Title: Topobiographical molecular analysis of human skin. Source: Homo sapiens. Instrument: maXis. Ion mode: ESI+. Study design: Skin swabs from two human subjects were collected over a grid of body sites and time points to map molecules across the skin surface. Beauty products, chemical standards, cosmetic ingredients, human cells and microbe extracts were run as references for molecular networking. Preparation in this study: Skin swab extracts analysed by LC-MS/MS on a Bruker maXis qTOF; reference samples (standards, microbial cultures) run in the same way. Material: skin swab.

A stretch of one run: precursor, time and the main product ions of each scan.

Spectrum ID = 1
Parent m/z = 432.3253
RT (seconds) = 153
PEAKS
415.2535|1.000, 133.0864|0.312, 177.1125|0.255, 416.2551|0.193, 221.1380|0.100, 309.1887|0.052, 327.2018|0.052, 371.2284|0.048,
265.1641|0.043, 417.2582|0.043

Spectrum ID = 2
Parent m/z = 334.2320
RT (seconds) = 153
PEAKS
149.0588|1.000, 105.0335|0.201, 160.1328|0.163, 145.0822|0.110, 175.0729|0.102, 315.0951|0.096, 231.0962|0.080, 143.1164|0.078,
215.1598|0.072, 221.0485|0.072, 271.0698|0.072, 189.0650|0.070, 219.1420|0.070, 273.1996|0.067, 332.0947|0.067, 107.0634|0.064,
181.0505|0.064, 305.7099|0.064, 132.1003|0.061, 136.0746|0.061, 157.0570|0.061, 161.1421|0.061

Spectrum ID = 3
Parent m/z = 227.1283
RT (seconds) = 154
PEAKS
225.1092|1.000, 225.1493|0.335, 149.0587|0.243, 193.0856|0.197, 167.1045|0.174, 211.0976|0.161, 139.0523|0.156, 197.0676|0.133,
171.0443|0.124, 215.0548|0.124, 143.0855|0.119, 153.0891|0.119, 116.0706|0.115, 126.9670|0.110, 163.1446|0.110, 209.0618|0.110,
217.0888|0.110, 105.0335|0.105, 125.0975|0.105, 154.0616|0.105, 191.1402|0.105, 204.9637|0.105

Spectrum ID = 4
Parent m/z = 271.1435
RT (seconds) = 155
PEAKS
165.0703|1.000, 102.0948|0.687, 254.1024|0.667, 96.0557|0.604, 193.1467|0.562, 229.0758|0.562, 173.0811|0.542, 193.0692|0.542,
213.0624|0.542, 228.1199|0.542, 155.0702|0.521, 182.0430|0.500, 107.0491|0.479, 183.0788|0.479, 241.1038|0.479, 127.0747|0.458,
156.1416|0.458, 175.0747|0.458, 193.1189|0.458, 211.0666|0.458, 228.0779|0.458, 255.1261|0.458

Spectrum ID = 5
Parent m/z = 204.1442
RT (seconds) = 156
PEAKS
158.1168|1.000, 143.1062|0.606, 202.1801|0.287, 159.1211|0.195, 179.1228|0.083, 187.1210|0.083, 155.0652|0.071, 163.0914|0.068,
147.1209|0.065, 167.1020|0.062, 91.0525|0.059, 144.1125|0.059, 158.0379|0.059, 180.0766|0.059, 132.1009|0.050

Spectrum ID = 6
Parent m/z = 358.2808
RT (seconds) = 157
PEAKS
163.0757|1.000, 105.0342|0.416, 341.2155|0.412, 133.0863|0.125, 147.1017|0.125, 103.0750|0.114, 164.0785|0.108, 221.1327|0.095,
177.1096|0.088, 200.1397|0.088, 106.0354|0.086, 167.0713|0.065, 197.0751|0.065, 209.0679|0.062, 280.0680|0.060, 105.0700|0.058,
269.0914|0.058, 262.1347|0.056, 343.0939|0.056, 160.0262|0.054, 305.1509|0.054, 143.1047|0.052

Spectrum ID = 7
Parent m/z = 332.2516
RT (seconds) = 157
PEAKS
149.0589|1.000, 173.1269|0.207, 105.0335|0.191, 201.1223|0.128, 106.0361|0.097, 163.0763|0.075, 150.0611|0.061, 137.0609|0.055,
305.1717|0.053, 197.1237|0.051, 113.0956|0.049, 181.0508|0.049, 221.0263|0.049, 209.0961|0.047, 240.0831|0.047, 117.0668|0.045,
216.0650|0.045, 248.1188|0.045, 108.0492|0.043, 151.0585|0.043, 209.0506|0.043, 260.0434|0.043

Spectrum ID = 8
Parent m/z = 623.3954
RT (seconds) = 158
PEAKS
309.1313|1.000, 337.1046|0.423, 365.1394|0.224, 312.1738|0.157, 283.1529|0.150, 234.0904|0.136, 310.1346|0.136, 114.0915|0.133,
215.1398|0.133, 621.3495|0.133, 129.1006|0.129, 281.1361|0.129, 338.1010|0.126, 244.1240|0.122, 621.2267|0.119, 229.1192|0.115,
279.1204|0.115, 352.1592|0.115, 339.1814|0.112, 187.1084|0.108, 371.0666|0.108, 563.9554|0.105

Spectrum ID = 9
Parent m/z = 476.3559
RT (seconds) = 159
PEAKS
459.2806|1.000, 177.1119|0.221, 133.0856|0.184, 460.2845|0.163, 461.2842|0.081, 221.1377|0.077, 265.1649|0.066, 415.2570|0.061,
371.2274|0.041

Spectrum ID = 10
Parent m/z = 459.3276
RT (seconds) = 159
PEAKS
133.0856|1.000, 177.1115|0.652, 221.1390|0.287, 265.1628|0.158, 415.2568|0.158, 239.1478|0.155, 222.1349|0.111, 327.1979|0.108,
134.0882|0.105, 372.2298|0.094, 143.1213|0.079, 452.7530|0.079, 150.0655|0.076, 316.9671|0.076, 144.1220|0.073, 219.0590|0.073,
323.1382|0.073, 407.2535|0.073, 226.1120|0.070, 251.1216|0.070, 105.0305|0.067, 132.0760|0.067

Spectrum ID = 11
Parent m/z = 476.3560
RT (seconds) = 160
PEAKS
459.2795|1.000, 460.2829|0.261, 177.1117|0.210, 133.0851|0.182, 267.1550|0.105, 221.1392|0.091, 131.0698|0.064, 461.2849|0.062,
415.2492|0.059, 222.1409|0.047, 309.1910|0.046, 353.2129|0.045, 239.1453|0.044

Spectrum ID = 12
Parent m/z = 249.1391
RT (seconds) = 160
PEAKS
128.0618|1.000, 115.0544|0.944, 187.0757|0.806, 231.1019|0.759, 141.0701|0.754, 129.0690|0.677, 159.0804|0.548, 116.0619|0.491,
189.0904|0.470, 144.0547|0.466, 221.1189|0.453, 219.1026|0.435, 142.0757|0.332, 191.0684|0.267, 204.0779|0.259, 169.0711|0.254,
221.0786|0.241, 145.0662|0.237, 131.0501|0.224, 157.0621|0.224, 216.0761|0.224, 160.0594|0.203

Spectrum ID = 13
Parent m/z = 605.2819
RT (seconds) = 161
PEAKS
365.1338|1.000, 249.1113|0.671, 521.1911|0.658, 602.7200|0.658, 181.0491|0.540, 602.2140|0.540, 366.1374|0.474, 267.1234|0.434,
250.1173|0.382, 98.9732|0.368, 263.1214|0.368, 337.1117|0.368, 582.9875|0.342, 184.1117|0.329, 199.1883|0.329, 265.1438|0.329,
439.1212|0.329, 465.0788|0.329, 206.0860|0.316, 210.1098|0.316, 252.1151|0.316, 335.1455|0.316

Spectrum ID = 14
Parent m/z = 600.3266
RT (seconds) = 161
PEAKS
249.1116|1.000, 267.1217|0.464, 250.1155|0.225, 187.0753|0.110, 189.0905|0.108, 251.1248|0.105, 204.0787|0.104, 268.1307|0.090,
218.0920|0.071, 171.0798|0.055, 269.1272|0.053, 157.0597|0.052, 202.0982|0.045, 444.1014|0.043, 482.6800|0.043, 365.1451|0.042,
597.9737|0.040

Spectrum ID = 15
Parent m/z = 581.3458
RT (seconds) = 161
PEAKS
365.1357|1.000, 249.1125|0.269, 366.1385|0.255, 417.1547|0.188, 267.1214|0.160, 267.1556|0.160, 367.1382|0.139, 265.1422|0.111,
187.0726|0.106, 237.1078|0.097, 418.1632|0.097, 303.2032|0.095, 369.1389|0.095, 167.0684|0.090, 337.1067|0.090, 239.0862|0.086,
387.1411|0.077, 266.1414|0.076, 229.1162|0.072, 250.1082|0.072, 530.2111|0.072, 204.1345|0.070

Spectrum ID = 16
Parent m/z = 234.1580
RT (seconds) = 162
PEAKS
217.1071|1.000, 173.0811|0.465, 218.1106|0.167, 155.0707|0.147, 111.0438|0.098, 199.0960|0.093, 174.0857|0.052, 214.0694|0.050,
129.0543|0.041

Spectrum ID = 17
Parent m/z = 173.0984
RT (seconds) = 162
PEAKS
111.0439|1.000, 155.0695|0.970, 101.0597|0.758, 106.9936|0.250, 129.0727|0.205, 145.0855|0.205, 116.9786|0.190, 143.1047|0.190,
112.0475|0.182, 125.0972|0.182, 155.1024|0.182, 117.0711|0.174, 131.9344|0.174, 91.0506|0.167, 99.0780|0.167, 130.0912|0.167,
137.0552|0.159, 145.1023|0.159, 150.0148|0.159, 171.0990|0.159, 149.0420|0.152, 127.0734|0.136

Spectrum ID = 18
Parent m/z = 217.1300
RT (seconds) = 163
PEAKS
173.0811|1.000, 155.0703|0.381, 111.0448|0.302, 199.0961|0.091, 129.0540|0.083, 174.0838|0.057, 101.0589|0.051

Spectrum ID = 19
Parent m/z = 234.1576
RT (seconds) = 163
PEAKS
217.1072|1.000, 173.0787|0.444, 219.1031|0.170, 218.1097|0.133, 155.0705|0.122, 111.0431|0.121, 199.0990|0.096, 174.0809|0.064,
128.0673|0.055, 215.0220|0.055, 112.0493|0.045, 208.0973|0.043, 200.0936|0.042, 105.0305|0.040, 163.0775|0.040, 214.0677|0.040

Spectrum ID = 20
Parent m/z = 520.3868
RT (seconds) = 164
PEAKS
503.3064|1.000, 504.3093|0.305, 177.1125|0.222, 133.0854|0.191, 265.1652|0.111, 221.1396|0.096, 459.2801|0.074, 309.1924|0.067,
505.3128|0.054, 371.2302|0.042, 353.2194|0.042, 415.2532|0.041, 219.1219|0.041

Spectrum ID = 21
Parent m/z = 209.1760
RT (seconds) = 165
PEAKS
175.0378|1.000, 207.0650|0.677, 147.0439|0.468, 119.0479|0.358, 151.1114|0.227, 149.0583|0.216, 192.0423|0.213, 176.0402|0.181,
153.0958|0.160, 149.0217|0.145, 91.0546|0.135, 118.0398|0.128, 179.0652|0.128, 121.0285|0.113, 121.1042|0.110, 89.0370|0.103,
121.0653|0.103, 138.0368|0.103, 173.0393|0.103, 152.8401|0.099, 128.0650|0.096, 109.0662|0.092

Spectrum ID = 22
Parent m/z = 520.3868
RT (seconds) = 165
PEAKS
503.3061|1.000, 133.0891|0.429, 504.3062|0.329, 309.1955|0.283, 177.1122|0.221, 281.1294|0.175, 209.0820|0.158, 505.3149|0.137,
284.1530|0.125, 221.1451|0.121, 151.0510|0.117, 209.1539|0.117, 247.1205|0.117, 306.1760|0.117, 459.2870|0.117, 490.6885|0.117,
512.2808|0.117, 454.1075|0.112, 183.0610|0.108, 191.0605|0.108, 221.0820|0.108, 298.1067|0.108

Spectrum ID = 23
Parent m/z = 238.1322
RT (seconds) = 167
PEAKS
120.0802|1.000, 192.1020|0.582, 163.0766|0.261, 166.0846|0.219, 193.1076|0.215, 103.0529|0.145, 105.0338|0.105, 117.0731|0.089,
219.1059|0.086, 228.0838|0.083, 186.0265|0.077, 201.0452|0.077, 115.0000|0.074, 164.0806|0.074, 121.0801|0.071, 131.0452|0.071,
94.9986|0.068, 115.0533|0.068, 119.0845|0.068, 176.0705|0.068, 191.7729|0.068, 233.0742|0.068

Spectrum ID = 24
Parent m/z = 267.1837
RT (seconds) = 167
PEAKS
265.1394|1.000, 265.1007|0.672, 193.0904|0.222, 131.0862|0.175, 172.0834|0.153, 219.0678|0.148, 200.1188|0.138, 151.0755|0.132,
180.0713|0.132, 231.0510|0.132, 125.0945|0.127, 203.1395|0.127, 223.0703|0.127, 250.1364|0.127, 167.1174|0.122, 221.0256|0.122,
233.1295|0.122, 239.0398|0.122, 247.0924|0.122, 106.0333|0.116, 137.0621|0.116, 220.0164|0.116

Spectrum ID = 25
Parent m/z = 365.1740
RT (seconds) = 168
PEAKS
167.0718|1.000, 236.1375|0.937, 313.0970|0.621, 243.1055|0.519, 233.0438|0.430, 148.0531|0.393, 235.1137|0.354, 217.1007|0.329,
223.1030|0.329, 270.0378|0.329, 291.1949|0.329, 360.1184|0.329, 169.1179|0.317, 349.1843|0.317, 173.1325|0.304, 175.0754|0.304,
219.1326|0.304, 285.1078|0.304, 290.0843|0.304, 258.0943|0.291, 109.0641|0.279, 123.0366|0.279

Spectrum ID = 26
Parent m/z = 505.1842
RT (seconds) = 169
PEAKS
502.1244|1.000, 181.0494|0.434, 291.0384|0.325, 265.1037|0.294, 282.1143|0.279, 182.0495|0.256, 503.1222|0.225, 243.1566|0.209,
288.0728|0.209, 154.0616|0.194, 388.1321|0.194, 400.7276|0.194, 503.2044|0.194, 375.2331|0.186, 388.1987|0.186, 432.1041|0.186,
456.1815|0.186, 202.0104|0.178, 140.9838|0.170, 321.1075|0.170, 323.0486|0.170, 424.1069|0.170

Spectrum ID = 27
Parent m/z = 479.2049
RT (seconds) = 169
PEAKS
181.0504|1.000, 343.1046|0.228, 231.0668|0.216, 151.0392|0.192, 182.0552|0.127, 251.1223|0.124, 283.0818|0.121, 153.0548|0.112,
199.0599|0.112, 169.0480|0.104, 177.0902|0.104, 477.1438|0.095, 279.1397|0.092, 325.0902|0.092, 283.1460|0.089, 383.2748|0.086,
159.0491|0.080, 222.1299|0.080, 265.1052|0.080, 155.0725|0.077, 239.0981|0.077, 185.0542|0.071

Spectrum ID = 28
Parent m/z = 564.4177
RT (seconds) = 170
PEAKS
547.3312|1.000, 548.3351|0.319, 133.0862|0.309, 177.1120|0.153, 549.3322|0.146, 309.1928|0.105, 265.1624|0.095, 221.1398|0.088,
503.3096|0.081, 337.1049|0.074, 459.2762|0.054, 529.3245|0.053, 397.2389|0.052, 151.0363|0.048, 365.1356|0.048, 562.1487|0.043,
255.0210|0.042, 307.1530|0.042, 354.2205|0.042

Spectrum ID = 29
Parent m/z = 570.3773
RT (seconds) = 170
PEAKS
181.0481|1.000, 568.3000|0.857, 189.0895|0.816, 361.1646|0.755, 426.6573|0.694, 138.0647|0.653, 254.1360|0.633, 252.0990|0.612,
563.7919|0.592, 438.2543|0.571, 549.2944|0.551, 567.7931|0.551, 491.2829|0.531, 492.1470|0.531, 567.5322|0.531, 251.0741|0.510,
465.2153|0.510, 559.2878|0.510, 105.0324|0.490, 267.1896|0.490, 374.0054|0.490, 383.1074|0.490

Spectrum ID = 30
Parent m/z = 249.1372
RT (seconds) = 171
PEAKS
187.0742|1.000, 204.0771|0.934, 129.0707|0.880, 233.0821|0.750, 188.0801|0.576, 189.0930|0.576, 231.1050|0.565, 221.1161|0.478,
128.0607|0.456, 145.0635|0.456, 159.0787|0.413, 115.0530|0.402, 247.0917|0.326, 109.1015|0.315, 113.0638|0.293, 171.0429|0.293,
190.1246|0.293, 193.0858|0.293, 212.1463|0.272, 138.9821|0.261, 175.0826|0.261, 192.9642|0.261

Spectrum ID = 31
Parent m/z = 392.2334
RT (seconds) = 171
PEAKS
260.1505|1.000, 261.1566|0.167, 160.0632|0.090, 347.1486|0.067, 161.0625|0.050, 195.1272|0.047, 229.1438|0.047, 390.2740|0.044

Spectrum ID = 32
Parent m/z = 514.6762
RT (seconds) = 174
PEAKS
267.1581|1.000, 271.0957|0.606, 143.1176|0.430, 186.1265|0.357, 497.1755|0.298, 268.1593|0.294, 301.1519|0.258, 201.1229|0.249,
129.1010|0.231, 228.1328|0.231, 167.0662|0.217, 132.1037|0.204, 467.1712|0.204, 199.0713|0.195, 213.0916|0.195, 334.2071|0.195,
247.1316|0.190, 319.1160|0.190, 151.0423|0.185, 171.1130|0.185, 443.2587|0.163, 234.0649|0.145

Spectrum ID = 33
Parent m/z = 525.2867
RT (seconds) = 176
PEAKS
365.1365|1.000, 137.0607|0.664, 327.1605|0.536, 163.0748|0.261, 295.1374|0.232, 366.1387|0.232, 328.1622|0.196, 267.1546|0.193,
296.1376|0.164, 122.0370|0.154, 181.0490|0.150, 404.6778|0.146, 351.1588|0.139, 138.0651|0.132, 189.0931|0.129, 283.1128|0.129,
369.1685|0.129, 221.1237|0.111, 343.1035|0.104, 333.0920|0.100, 405.1779|0.100, 131.0502|0.096

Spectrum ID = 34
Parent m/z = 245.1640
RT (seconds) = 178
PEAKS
125.0958|1.000, 171.1008|0.932, 189.1121|0.516, 227.1265|0.494, 153.0902|0.119, 126.0987|0.106, 135.0801|0.100, 219.0894|0.095,
97.1011|0.093, 190.1129|0.085, 228.1305|0.078, 143.1044|0.064, 107.0874|0.063, 243.0710|0.063, 172.1067|0.061, 201.0830|0.053,
109.0993|0.052, 166.1729|0.041

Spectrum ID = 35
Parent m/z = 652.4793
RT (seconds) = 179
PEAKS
635.3871|1.000, 337.1040|0.961, 338.1081|0.343, 636.3856|0.218, 221.1399|0.208, 637.3869|0.178, 133.0860|0.164, 177.1108|0.122,
117.0688|0.085, 355.1691|0.083, 353.2132|0.077, 309.1899|0.075, 594.2802|0.073, 634.8517|0.068, 265.1690|0.066, 321.1325|0.066,
648.3582|0.066, 307.1159|0.064, 335.1378|0.064, 337.1644|0.064, 632.5145|0.064, 131.0725|0.062

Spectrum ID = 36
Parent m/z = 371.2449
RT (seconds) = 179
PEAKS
191.1419|1.000, 133.1008|0.978, 137.0962|0.590, 369.2202|0.328, 149.1308|0.310, 209.1526|0.292, 121.0659|0.181, 107.0523|0.148,
121.1007|0.148, 192.1495|0.140, 369.1841|0.140, 138.1007|0.136, 122.0699|0.133, 209.1165|0.122, 135.0815|0.118, 109.1012|0.100,
127.0746|0.100, 149.1001|0.100, 92.0626|0.096, 271.1431|0.096, 336.2051|0.096, 353.1871|0.096

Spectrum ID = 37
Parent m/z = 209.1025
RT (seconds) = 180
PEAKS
177.0546|1.000, 191.0706|0.599, 149.0586|0.315, 145.0269|0.258, 147.0426|0.159, 178.0586|0.144, 181.0852|0.140, 121.0641|0.134,
131.0493|0.134, 153.0551|0.122, 192.0717|0.117, 103.0538|0.102, 134.0366|0.100, 123.0432|0.093, 176.0481|0.077, 105.0337|0.068,
164.0444|0.068, 194.0590|0.064, 91.0542|0.062, 207.1354|0.059, 149.0949|0.056, 102.0441|0.054

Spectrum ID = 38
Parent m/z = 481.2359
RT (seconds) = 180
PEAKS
137.0595|1.000, 421.1636|0.473, 297.1105|0.373, 285.1128|0.224, 433.1689|0.219, 194.0711|0.187, 205.0657|0.176, 223.0685|0.170,
195.0757|0.149, 265.0901|0.130, 295.1004|0.119, 222.0658|0.116, 298.1172|0.116, 138.0601|0.111, 315.1252|0.111, 209.0779|0.105,
122.0366|0.103, 182.0681|0.103, 434.1657|0.103, 210.0651|0.100, 309.1101|0.095, 313.0889|0.095

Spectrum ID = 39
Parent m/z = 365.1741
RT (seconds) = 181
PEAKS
236.1386|1.000, 148.0503|0.691, 217.0508|0.655, 363.1771|0.600, 158.9990|0.545, 235.0653|0.528, 185.1170|0.473, 93.0457|0.455,
156.0918|0.455, 238.0540|0.455, 176.0837|0.437, 199.1328|0.437, 266.0536|0.437, 299.0859|0.437, 362.6658|0.437, 141.0879|0.418,
193.0774|0.418, 317.0803|0.418, 89.0638|0.400, 120.0780|0.400, 243.0966|0.400, 244.1013|0.400

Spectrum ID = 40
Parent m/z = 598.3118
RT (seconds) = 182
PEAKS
265.1059|1.000, 205.0859|0.588, 235.0961|0.455, 401.1578|0.428, 173.0603|0.262, 167.0695|0.192, 402.1649|0.182, 217.0862|0.177,
190.0629|0.147, 159.0792|0.145, 180.0873|0.132, 383.1502|0.123, 266.1125|0.122, 247.0967|0.120, 206.0872|0.112, 117.0702|0.110,
145.0640|0.098, 191.0702|0.097, 520.1680|0.082, 330.1086|0.075, 419.1647|0.075, 107.0498|0.070

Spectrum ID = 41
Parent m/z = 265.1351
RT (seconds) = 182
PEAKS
205.0859|1.000, 173.0602|0.729, 217.0866|0.543, 145.0634|0.285, 190.0641|0.283, 203.0696|0.252, 209.1176|0.180, 115.0539|0.168,
206.0884|0.166, 191.0634|0.154, 218.0877|0.133, 207.0978|0.119, 102.0489|0.109, 249.1464|0.107, 235.0956|0.099, 117.0681|0.095,
129.0671|0.095, 161.0944|0.095, 174.0638|0.095, 247.1427|0.091, 245.1370|0.087, 131.0484|0.083

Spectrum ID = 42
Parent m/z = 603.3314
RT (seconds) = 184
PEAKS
415.1641|1.000, 245.0695|0.455, 227.0587|0.322, 416.1670|0.254, 209.0472|0.190, 263.0797|0.148, 417.1662|0.053, 433.1731|0.052,
191.0401|0.047

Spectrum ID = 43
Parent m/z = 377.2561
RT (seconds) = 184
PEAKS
171.1012|1.000, 189.1121|0.984, 97.0991|0.234, 375.1798|0.227, 191.1164|0.156, 217.0906|0.148, 190.1142|0.133, 172.1055|0.129,
285.0978|0.121, 129.0049|0.117, 295.7875|0.117, 107.0854|0.109, 125.0961|0.109, 316.1253|0.109, 291.1351|0.102, 140.0530|0.098,
143.1062|0.098, 360.1844|0.098, 286.1394|0.094, 362.2383|0.094, 120.0803|0.090, 213.1756|0.090

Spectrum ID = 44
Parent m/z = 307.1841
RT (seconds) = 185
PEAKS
244.1262|1.000, 305.1344|0.841, 246.0653|0.637, 227.1240|0.591, 265.0979|0.591, 95.0800|0.546, 133.0677|0.546, 150.1361|0.546,
233.1106|0.523, 267.0144|0.523, 107.0738|0.500, 167.1097|0.500, 215.0986|0.500, 251.0854|0.500, 137.0458|0.477, 149.0929|0.477,
175.1142|0.477, 253.1705|0.477, 265.1432|0.477, 123.1188|0.455, 236.1010|0.455, 275.2080|0.455

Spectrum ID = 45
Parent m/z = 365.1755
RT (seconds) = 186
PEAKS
134.0852|1.000, 102.0747|0.846, 307.1127|0.821, 146.1003|0.795, 221.1208|0.769, 309.0775|0.744, 106.1337|0.718, 160.0110|0.718,
165.0574|0.718, 221.1415|0.692, 141.0972|0.641, 160.9858|0.641, 142.0861|0.615, 155.1042|0.615, 257.1594|0.615, 303.2955|0.615,
328.0927|0.615, 347.1900|0.615, 137.0567|0.590, 199.1329|0.590, 237.1042|0.590, 117.0689|0.564

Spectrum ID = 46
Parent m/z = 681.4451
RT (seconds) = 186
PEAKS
365.1357|1.000, 337.1043|0.571, 366.1392|0.338, 338.1056|0.152, 367.1428|0.088, 204.1324|0.055, 267.1705|0.055, 143.1213|0.046,
679.8754|0.046, 298.1515|0.043, 506.6895|0.043, 602.6108|0.043, 617.3316|0.042, 623.1645|0.042, 670.6343|0.042, 224.1228|0.040,
339.1061|0.040, 463.8789|0.040, 581.3324|0.040, 678.5764|0.040

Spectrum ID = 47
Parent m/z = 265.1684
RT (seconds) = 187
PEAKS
209.1164|1.000, 249.1471|0.691, 263.1258|0.536, 229.1424|0.504, 185.1219|0.423, 139.0760|0.350, 167.1064|0.341, 231.1391|0.341,
111.0790|0.333, 149.0985|0.325, 189.1252|0.325, 248.2376|0.301, 99.0423|0.293, 232.1402|0.284, 230.1313|0.260, 177.1194|0.244,
148.0290|0.236, 150.9851|0.236, 227.0710|0.236, 190.9945|0.228, 199.1356|0.219, 217.0553|0.219

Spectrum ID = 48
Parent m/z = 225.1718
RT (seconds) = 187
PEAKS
207.1382|1.000, 208.1412|0.248, 137.0955|0.221, 209.1521|0.162, 189.1317|0.159, 125.0978|0.141, 99.0452|0.138, 149.0970|0.135,
131.0885|0.131, 109.1005|0.124, 119.0853|0.117, 127.0762|0.110, 145.1046|0.110, 192.0952|0.110, 163.1091|0.090, 165.0893|0.090,
133.1039|0.086, 135.0815|0.086, 157.0845|0.086, 165.1442|0.086, 215.8253|0.086, 137.0598|0.083

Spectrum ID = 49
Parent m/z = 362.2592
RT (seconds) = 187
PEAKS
163.0752|1.000, 105.0325|0.635, 164.0769|0.292, 199.1264|0.175, 343.1537|0.161, 124.0859|0.150, 107.0511|0.142, 247.7773|0.131,
221.1366|0.124, 133.0862|0.120, 360.2316|0.113, 237.0980|0.109, 239.1074|0.099, 243.1523|0.099, 205.1251|0.095, 284.6950|0.095,
187.0584|0.091, 303.1604|0.091, 325.0565|0.091, 102.0666|0.088, 267.0924|0.088, 345.2514|0.088

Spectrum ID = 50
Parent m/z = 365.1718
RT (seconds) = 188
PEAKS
123.0394|1.000, 209.0878|0.652, 309.1227|0.609, 128.1054|0.587, 191.0632|0.587, 207.0602|0.587, 281.2402|0.587, 122.0449|0.565,
185.1111|0.565, 363.1955|0.565, 137.0225|0.543, 292.0754|0.543, 261.1247|0.521, 117.0667|0.500, 164.0782|0.500, 185.1327|0.500,
109.0620|0.478, 163.0457|0.478, 266.1639|0.478, 323.1130|0.478, 363.2605|0.478, 155.0008|0.456

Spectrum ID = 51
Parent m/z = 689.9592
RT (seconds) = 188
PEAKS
687.3624|1.000, 688.3640|0.556, 688.1263|0.150, 687.8858|0.098, 181.0491|0.089, 351.1776|0.082, 240.1435|0.071, 349.1252|0.066,
652.0695|0.066, 571.0049|0.064, 95.0490|0.061, 186.1301|0.061, 277.0184|0.061, 602.8156|0.061, 640.7316|0.061, 687.2579|0.061,
349.1647|0.059, 434.0361|0.059, 526.1431|0.059, 578.1535|0.059, 606.3500|0.059, 139.0407|0.057

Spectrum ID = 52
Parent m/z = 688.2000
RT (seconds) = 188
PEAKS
686.4554|1.000, 573.5019|0.961, 181.0485|0.823, 534.3288|0.784, 348.1525|0.764, 207.0645|0.745, 349.1391|0.725, 365.1382|0.725,
373.1642|0.725, 685.9451|0.647, 144.1219|0.608, 573.9067|0.608, 624.8080|0.549, 389.1906|0.529, 573.6876|0.529, 685.2399|0.529,
171.1197|0.510, 424.3282|0.510, 444.2728|0.510, 609.6984|0.510, 617.7661|0.510, 618.8785|0.510

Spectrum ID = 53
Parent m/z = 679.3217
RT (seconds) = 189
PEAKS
365.1352|1.000, 337.1029|0.565, 338.1071|0.197, 341.1931|0.173, 366.1389|0.166, 629.3580|0.097, 147.0524|0.088, 367.1323|0.074,
460.0926|0.071, 342.8875|0.069, 239.8027|0.067, 411.2393|0.067, 675.1572|0.067, 292.0924|0.064, 517.1569|0.064, 650.3699|0.064,
107.0867|0.062, 335.1527|0.062, 158.0504|0.059, 200.0626|0.059, 243.1031|0.059, 381.1334|0.059

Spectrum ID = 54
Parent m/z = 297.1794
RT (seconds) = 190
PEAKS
133.0648|1.000, 107.0487|0.563, 105.0700|0.330, 191.1074|0.166, 134.0675|0.139, 257.2470|0.117, 91.0582|0.102, 192.1129|0.098,
177.0936|0.088, 119.0932|0.084, 135.0777|0.082, 153.0917|0.066, 279.1410|0.061, 172.0574|0.059, 104.0588|0.057, 109.0661|0.055,
99.0463|0.053, 103.0537|0.053, 131.0521|0.053, 137.0133|0.053, 183.1050|0.053, 231.0783|0.053

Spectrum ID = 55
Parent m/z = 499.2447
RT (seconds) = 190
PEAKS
337.1026|1.000, 107.0484|0.802, 496.1878|0.681, 247.0649|0.388, 497.1875|0.353, 335.1904|0.345, 338.1104|0.336, 496.6821|0.310,
358.1555|0.267, 497.6985|0.250, 345.1152|0.241, 413.7146|0.224, 415.6606|0.224, 128.0605|0.215, 194.0899|0.215, 311.0484|0.215,
387.1187|0.215, 105.0672|0.207, 141.0264|0.207, 209.0764|0.207, 338.6522|0.207, 461.2790|0.207

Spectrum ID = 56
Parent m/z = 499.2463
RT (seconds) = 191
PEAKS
337.1048|1.000, 338.1080|0.326, 331.1065|0.217, 497.1840|0.217, 497.2860|0.212, 497.2250|0.201, 193.0839|0.185, 251.1153|0.152,
212.9347|0.147, 235.0635|0.147, 189.0606|0.141, 267.1152|0.141, 496.6920|0.141, 303.0947|0.136, 335.1234|0.136, 365.1387|0.136,
297.0950|0.131, 336.1142|0.131, 359.0666|0.131, 380.1520|0.131, 469.1887|0.131, 123.0483|0.125

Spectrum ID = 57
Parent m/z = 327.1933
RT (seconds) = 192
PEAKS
163.0740|1.000, 137.0591|0.818, 325.1995|0.510, 295.1339|0.441, 296.1346|0.259, 103.0554|0.234, 138.0613|0.210, 325.1624|0.203,
122.0353|0.150, 133.0689|0.150, 129.0740|0.147, 131.0500|0.147, 297.1341|0.147, 145.0624|0.143, 164.0774|0.143, 268.1484|0.143,
247.0081|0.136, 151.0773|0.122, 285.2784|0.122, 105.0698|0.119, 92.0588|0.108, 262.1860|0.108

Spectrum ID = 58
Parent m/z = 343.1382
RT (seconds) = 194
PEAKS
163.0745|1.000, 181.0513|0.590, 105.0340|0.459, 283.0243|0.199, 238.0554|0.187, 325.0896|0.113, 164.0764|0.100, 183.0565|0.090,
239.0514|0.088, 312.0998|0.084, 155.0704|0.082, 182.0542|0.082, 284.0345|0.082, 122.0336|0.080, 162.0672|0.080, 199.0603|0.076,
324.1682|0.070, 149.0581|0.068, 106.0381|0.066, 137.0598|0.066, 109.0277|0.057, 207.1063|0.055

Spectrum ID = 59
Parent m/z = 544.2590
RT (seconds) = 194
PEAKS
181.0492|1.000, 337.1038|0.802, 185.0812|0.378, 343.1016|0.264, 199.0606|0.182, 233.0782|0.156, 153.0548|0.134, 338.1101|0.099,
171.0625|0.089, 123.0063|0.085, 125.0544|0.083, 207.1031|0.080, 440.1195|0.080, 155.0665|0.075, 325.0885|0.073, 335.1844|0.073,
140.0502|0.071, 154.0680|0.069, 344.1053|0.068, 227.0882|0.061, 169.8037|0.054, 134.0874|0.052

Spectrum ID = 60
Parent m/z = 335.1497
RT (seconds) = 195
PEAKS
230.0715|1.000, 149.0594|0.567, 333.1613|0.546, 150.0611|0.496, 335.1481|0.326, 333.2082|0.284, 105.0325|0.277, 163.0305|0.262,
295.0494|0.248, 160.9887|0.206, 158.1229|0.184, 212.9928|0.184, 232.0676|0.184, 241.1316|0.184, 297.0951|0.184, 188.0920|0.177,
221.1504|0.177, 272.0706|0.177, 313.0633|0.177, 121.0649|0.170, 231.0778|0.170, 278.1812|0.170
